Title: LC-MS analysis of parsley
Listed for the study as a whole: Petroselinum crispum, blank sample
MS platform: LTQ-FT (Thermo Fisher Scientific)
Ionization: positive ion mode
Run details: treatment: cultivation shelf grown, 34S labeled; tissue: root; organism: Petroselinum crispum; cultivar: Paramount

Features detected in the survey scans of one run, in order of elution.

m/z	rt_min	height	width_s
914.5727	11.25	4.0e4	9
584.7121	11.25	4.0e4	16
744.6490	11.25	4.0e4	9
504.8717	11.25	3.7e4	9
729.6735	11.25	3.6e4	7
736.6619	11.25	3.6e4	10
905.5843	11.25	3.5e4	10
1084.5393	11.25	3.5e4	13
618.7060	11.25	3.2e4	9
1182.4783	11.25	3.0e4	10
913.5720	11.25	2.9e4	7
648.7571	11.25	2.8e4	10
730.6735	11.25	2.8e4	10
326.8869	11.25	2.7e4	13
691.1193	11.27	1.0e5	13
206.8850	11.27	9.6e4	26
714.6511	11.27	7.5e4	10
782.6387	11.27	3.9e4	14
966.5372	11.27	3.4e4	14
812.6341	11.27	3.2e4	10
378.8048	11.27	2.7e4	23
854.5947	11.29	6.0e4	13
394.9210	11.29	5.9e4	14
952.5305	11.29	4.5e4	10
824.6027	11.29	3.9e4	11
462.7664	11.29	3.7e4	21
668.6733	11.29	3.4e4	17
684.6728	11.32	8.9e4	11
784.6085	11.32	7.3e4	10
448.7620	11.32	6.0e4	10
786.6053	11.32	5.9e4	10
702.6431	11.32	5.5e4	7
618.6830	11.32	5.3e4	7
954.5288	11.32	5.2e4	10
870.5668	11.32	5.0e4	10
1020.5193	11.32	3.8e4	9
1136.4305	11.32	3.6e4	10
1022.5203	11.32	3.5e4	9
629.6753	11.32	3.5e4	10
714.6382	11.32	3.3e4	10
706.6503	11.32	3.2e4	10
208.8833	11.32	3.1e4	26
1118.8697	11.32	3.0e4	24
1120.4548	11.32	2.8e4	9
616.6851	11.34	1.0e5	10
700.6461	11.34	9.6e4	9
502.6504	11.34	8.7e4	21
296.8128	11.34	8.4e4	10
768.6342	11.34	7.9e4	10
394.9415	11.34	6.0e4	11
852.5971	11.34	6.0e4	11
425.3207	11.34	5.1e4	11
344.8164	11.34	4.8e4	6
212.8512	11.34	4.3e4	15
770.6329	11.34	4.2e4	14
326.8446	11.34	3.7e4	10
668.6572	11.34	3.7e4	10
942.5243	11.34	3.6e4	7
1122.4512	11.34	2.9e4	9
364.8004	11.34	2.9e4	10
849.0650	11.34	2.7e4	12
548.6975	11.36	1.3e5	11
596.7008	11.36	1.1e5	10
382.7726	11.36	9.4e4	12
258.8573	11.36	8.7e4	10
892.5079	11.36	7.0e4	7
227.1153	11.36	6.7e4	10
550.6959	11.36	6.5e4	11
868.5691	11.36	5.8e4	10
600.6690	11.36	5.8e4	9
532.7235	11.36	5.4e4	11
516.7497	11.36	5.3e4	10
852.5541	11.36	5.2e4	10
510.7419	11.36	5.1e4	10
1054.4663	11.36	4.8e4	11
738.6004	11.36	4.5e4	9
686.6707	11.36	4.4e4	11
460.7605	11.36	4.2e4	13
822.5622	11.36	3.8e4	12
720.6156	11.36	3.7e4	7
1060.4318	11.36	3.4e4	7
1020.4767	11.36	3.4e4	9
468.7323	11.36	3.3e4	9
692.6364	11.36	3.1e4	9
976.4688	11.36	3.1e4	7
920.5380	11.36	3.0e4	6
298.8113	11.36	2.8e4	10
764.6232	11.36	2.8e4	9
920.5838	11.36	2.7e4	7
466.7341	11.39	1.3e5	10
768.5919	11.39	1.3e5	10
646.6745	11.39	1.0e5	12
634.6570	11.39	1.0e5	10
968.5052	11.39	1.0e5	11
970.5039	11.39	9.4e4	10
686.6285	11.39	9.2e4	12
189.1598	11.39	8.8e4	12
680.6628	11.39	8.6e4	10
212.8519	11.39	7.7e4	10
600.7110	11.39	7.4e4	10
1052.4672	11.39	7.0e4	10
311.0770	11.39	6.0e4	9
648.6730	11.39	5.5e4	9
858.5200	11.39	5.0e4	10
888.5399	11.39	4.9e4	9
762.6259	11.39	4.8e4	10
425.3140	11.39	4.7e4	14
1022.4733	11.39	4.5e4	9
936.5564	11.39	4.4e4	10
1138.4264	11.39	4.3e4	11
804.5766	11.39	4.1e4	7
395.0384	11.39	4.0e4	9
434.7440	11.39	3.8e4	9
936.5125	11.39	3.8e4	7
672.6557	11.39	3.7e4	10
938.5106	11.39	3.4e4	7
722.5856	11.39	3.3e4	9
846.5891	11.39	3.2e4	13
478.9997	11.39	3.2e4	9
837.2119	11.39	2.7e4	32
749.4231	11.39	2.7e4	15
292.8454	11.41	1.2e5	6
691.1417	11.41	1.2e5	9
552.9272	11.41	9.5e4	11
296.8132	11.41	9.3e4	6
516.7074	11.41	9.3e4	10
691.1559	11.41	7.8e4	12
789.8725	11.41	6.9e4	9
770.5900	11.41	6.5e4	10
890.5101	11.41	6.5e4	10
502.6618	11.41	6.4e4	9
806.5481	11.41	5.9e4	12
854.5525	11.41	5.6e4	9
189.1590	11.41	5.5e4	17
426.7801	11.41	5.3e4	9
1105.8051	11.41	5.2e4	9
808.5463	11.41	5.1e4	9
1353.9953	11.41	5.0e4	26
630.6746	11.41	4.8e4	13
820.5638	11.41	4.4e4	9
432.7882	11.41	4.4e4	13
715.6345	11.41	3.9e4	9
846.5425	11.41	3.4e4	9
1036.4938	11.41	2.8e4	10
845.0773	11.41	2.8e4	8
598.6987	11.41	2.7e4	6
602.7095	11.41	2.7e4	6
432.7459	11.44	8.2e4	12
736.6017	11.44	4.7e4	10
518.7051	11.44	3.9e4	10
860.5185	11.44	3.3e4	7
568.6783	11.44	2.8e4	9
394.7902	11.46	6.1e4	10
562.7129	11.46	4.3e4	10
368.5990	11.46	2.8e4	6
310.8288	11.49	6.7e4	8
381.0791	11.55	2.8e4	7
401.1403	11.58	4.1e4	8
395.0587	11.61	3.1e4	11
147.0755	11.65	5.8e4	6
493.1338	11.71	1.1e5	7
393.1266	11.71	8.5e4	7
675.7517	11.74	1.1e5	30
518.4634	11.74	9.0e4	27
1343.8740	11.74	8.5e4	27
560.7575	11.74	7.8e4	27
1014.8062	11.74	7.4e4	7
394.9273	11.74	6.8e4	9
921.4793	11.74	6.3e4	41
293.1404	11.74	5.5e4	7
694.3024	11.74	5.3e4	11
450.7888	11.74	4.9e4	27
368.5994	11.74	4.8e4	9
1118.8653	11.74	4.1e4	31
521.4724	11.74	3.3e4	13
520.8427	11.74	3.1e4	15
824.3839	11.77	1.2e5	8
748.6427	11.77	1.2e5	27
502.6207	11.77	1.1e5	23
1019.1451	11.77	1.1e5	12
789.8278	11.77	9.5e4	11
1348.9158	11.77	8.9e4	23
481.1338	11.77	8.7e4	27
966.1234	11.77	8.5e4	27
519.7129	11.77	8.3e4	27
846.0740	11.77	7.7e4	27
847.0711	11.77	7.0e4	30
552.8593	11.77	6.9e4	21
615.7952	11.77	6.8e4	27
518.3388	11.77	6.5e4	28
586.7867	11.77	6.2e4	10
425.2950	11.77	5.8e4	19
480.7047	11.77	5.6e4	27
518.5880	11.77	5.5e4	23
751.7745	11.77	5.4e4	27
750.9894	11.77	5.3e4	28
518.7129	11.77	5.2e4	25
368.5901	11.77	5.1e4	21
1016.9765	11.77	4.8e4	12
960.9568	11.77	4.7e4	28
